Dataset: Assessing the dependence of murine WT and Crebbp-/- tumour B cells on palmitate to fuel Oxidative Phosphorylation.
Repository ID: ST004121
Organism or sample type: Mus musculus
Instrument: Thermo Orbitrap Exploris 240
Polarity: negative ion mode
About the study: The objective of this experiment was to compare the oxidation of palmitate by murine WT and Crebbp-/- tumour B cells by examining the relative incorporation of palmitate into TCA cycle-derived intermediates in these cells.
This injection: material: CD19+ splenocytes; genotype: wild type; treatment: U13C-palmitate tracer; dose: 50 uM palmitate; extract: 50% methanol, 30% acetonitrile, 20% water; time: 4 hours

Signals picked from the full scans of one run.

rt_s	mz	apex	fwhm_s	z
78	270.283	1.1e6	10	-
78	762.508	1.0e6	16	1
78	421.226	7.8e5	13	1
78	773.534	7.5e5	16	-
79	842.555	2.2e6	18	1
79	311.169	1.8e6	12	1
79	209.085	1.4e6	7	-
79	819.559	1.1e6	19	-
79	241.217	7.6e5	18	-
79	868.571	7.2e5	16	1
79	80.965	9.1e5	7	-
80	283.273	9.8e5	13	-
81	202.079	4.7e6	12	-
81	227.202	3.0e6	16	1
81	846.587	8.8e5	20	1
81	750.545	7.4e5	21	-
82	255.233	2.7e8	15	1
82	283.264	2.0e8	16	1
82	818.556	2.4e6	19	-
82	311.296	2.3e6	15	1
82	357.301	1.7e6	15	1
82	269.249	1.5e6	17	-
82	820.572	1.4e6	19	1
82	375.311	1.2e6	14	1
82	687.578	1.1e6	12	-
82	792.539	1.1e6	16	1
82	723.517	9.1e5	20	1
82	870.587	8.9e5	19	-
82	239.060	8.3e5	11	-
82	70.816	8.0e5	16	-
83	393.278	4.8e6	12	1
83	347.280	1.8e6	13	1
83	329.270	1.4e6	14	1
83	722.599	1.1e6	12	-
83	713.574	9.5e5	17	1
83	169.098	9.3e5	11	-
83	205.160	8.2e5	18	-
84	135.093	1.8e6	5	-
84	279.124	8.4e5	13	1
85	257.240	3.4e6	15	-
